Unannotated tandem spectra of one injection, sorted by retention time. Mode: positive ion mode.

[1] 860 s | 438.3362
very strong at m/z 89.0597.
strong at m/z 239.1489 133.0860 73.0287 71.0859 57.0703.
medium at m/z 393.3222 177.1125 85.1014.
weak at m/z 227.2009 195.1237 113.0098 83.0851 73.0651.

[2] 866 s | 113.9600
very strong at m/z 71.0294.
strong at m/z 90.0008.
medium at m/z 100.0060 99.0058 91.0008 90.9476 80.0346 72.9374 71.9296.
weak at m/z 113.9638 100.0244 79.0546 73.0763 69.0702 62.0243 59.0608 55.9348.

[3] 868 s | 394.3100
very strong at m/z 195.1229 89.0598.
strong at m/z 133.0859 73.0287 57.0704.
medium at m/z 349.2942 184.0733 177.1123 107.0702 85.1013 71.0859.
weak at m/z 377.3255 350.2935 245.8799 196.1268 151.0962 144.8573 96.9140.

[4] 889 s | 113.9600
very strong at m/z 71.0294.
strong at m/z 91.0008 90.0008.
medium at m/z 100.0244 100.0058 99.0060 90.9477 80.0346 72.9374 71.9297.
weak at m/z 113.9635 96.0809 79.0543 73.0763 72.0812 62.0242 59.0609 55.9348.

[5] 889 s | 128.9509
very strong at m/z 88.9527 85.0398.
strong at m/z 87.0916 87.0554 86.0258 86.0064 85.0070 59.0608.
medium at m/z 123.9654 118.9668 111.9686 98.0135 95.0312 95.0118 86.9641 86.9557 79.0182 70.0655.

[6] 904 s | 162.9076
very strong at m/z 139.9822 105.0335 84.9598.
strong at m/z 139.0266 116.9662.
medium at m/z 158.9613 140.0301 121.0163 120.1352 117.9799 102.9704 55.9349.

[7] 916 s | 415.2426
very strong at m/z 313.2043 119.0856.
medium at m/z 369.2314 331.2145 295.1934.
weak at m/z 415.2375 149.0115 135.0808 120.0893 80.9478.

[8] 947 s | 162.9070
very strong at m/z 139.9822 139.0273 105.0336 84.9599.
strong at m/z 121.0162.
medium at m/z 140.0008 128.9508.

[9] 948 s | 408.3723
very strong at m/z 89.0597.
strong at m/z 195.1230 184.0733 133.0860 71.0859 57.0703.
medium at m/z 391.3427 264.2676 234.7405 151.0974 86.0968 85.1015 80.9483 73.0287.
weak at m/z 294.9778 59.9557.

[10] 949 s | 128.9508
very strong at m/z 85.0398.
strong at m/z 95.0311 88.9529 87.0920 87.0553 86.0260 86.0064 70.0654 59.0609.
medium at m/z 123.9661 118.9671 112.9667 111.9683 106.9634 105.9553 88.0757 85.0068 70.9422.

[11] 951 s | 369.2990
very strong at m/z 369.2986.
medium at m/z 124.0874 90.9770.
weak at m/z 136.8620.

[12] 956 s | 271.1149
very strong at m/z 271.1152.
medium at m/z 121.0134 105.8749 71.0860 57.0704.

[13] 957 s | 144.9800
very strong at m/z 121.9663.
medium at m/z 103.9556 85.0397 84.9599 62.9295.
weak at m/z 144.9824 122.0191 118.9675 116.9720 81.0145 59.0609.

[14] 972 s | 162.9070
very strong at m/z 121.0162 105.0335 84.9600.
strong at m/z 158.9616 139.9824 139.0264 113.9635.
medium at m/z 129.8601.

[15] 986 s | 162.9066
very strong at m/z 139.9826 121.0163 105.0334.
strong at m/z 139.0272 84.9598.
medium at m/z 124.1380 122.0706 51.9473.

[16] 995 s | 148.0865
very strong at m/z 148.0868 123.9644.
medium at m/z 124.9679 105.9536 105.0337 64.9277.
weak at m/z 136.1732 126.1109 121.9659 120.9651 106.9041 88.9529 56.9651.

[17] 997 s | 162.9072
very strong at m/z 139.9822 139.0268 121.0160 105.0336.
strong at m/z 84.9598.
medium at m/z 116.9726.

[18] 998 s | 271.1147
very strong at m/z 271.1152.
medium at m/z 230.1405 197.9103 169.0622 120.9813.

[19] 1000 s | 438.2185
very strong at m/z 159.9693 141.9587.
strong at m/z 310.1579 113.9638 90.9476 55.9349.
medium at m/z 266.1687 227.2004 188.0131 151.9769 131.9868 131.9742 129.9712 128.9629 113.9763 107.9503 89.0596 72.9374.

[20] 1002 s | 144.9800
very strong at m/z 121.9662.
medium at m/z 103.9556 85.0397 62.9294.
weak at m/z 144.9821 118.9672 116.9721 84.9598 59.0608.

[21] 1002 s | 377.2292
very strong at m/z 156.1385 57.0704.
medium at m/z 157.1420 151.0967 100.0757 89.0596 73.0286.

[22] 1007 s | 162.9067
very strong at m/z 139.0269 121.0162.
strong at m/z 139.9830 105.0336.
medium at m/z 122.0709 84.9603 58.9713 58.9397.

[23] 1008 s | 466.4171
very strong at m/z 89.0598.
strong at m/z 133.0856.
medium at m/z 449.3835 239.1498 177.1122 85.1017 73.0289 71.0860 57.0706.
weak at m/z 202.7780 138.0020 88.0167 69.0704 57.0680.

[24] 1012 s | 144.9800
very strong at m/z 121.9662.
medium at m/z 103.9556 85.0398 62.9295.
weak at m/z 144.9822 118.9673 116.9720 84.9598 81.0145 59.0608.

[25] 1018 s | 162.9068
very strong at m/z 139.0266 121.0164 105.0336.
medium at m/z 141.8144 139.9821 113.9638 92.1263 90.9764 84.9597 60.0892.

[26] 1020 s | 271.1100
very strong at m/z 198.0064 196.9558 182.8339 143.1226 134.8716 94.1012.

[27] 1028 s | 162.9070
very strong at m/z 139.0271 121.0166 105.0337.
strong at m/z 139.9825 113.9635.
medium at m/z 131.0731 122.0716 117.9659 90.9773 63.9056.

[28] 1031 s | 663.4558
very strong at m/z 495.2653 439.2021.
strong at m/z 607.3879 551.3262 383.1404 327.0782 57.0704.
medium at m/z 496.2697 473.2307 460.3148 285.8658 243.2038 239.7757 195.0208 192.2282 164.1626 142.8434 71.9804.

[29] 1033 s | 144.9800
very strong at m/z 121.9662.
medium at m/z 103.9556 85.0397 62.9295.
weak at m/z 144.9823 118.9674 116.9721 84.9598 59.0608.

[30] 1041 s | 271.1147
very strong at m/z 271.1152.
medium at m/z 191.9971 124.0870 85.1018 71.0859 57.0705.

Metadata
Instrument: Q-Exactive plus
Run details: material: NIST standard mixture; method: MS1 resolution 17K, TOP8; run type: standard; dose: 0.0001 relative concentration
Study: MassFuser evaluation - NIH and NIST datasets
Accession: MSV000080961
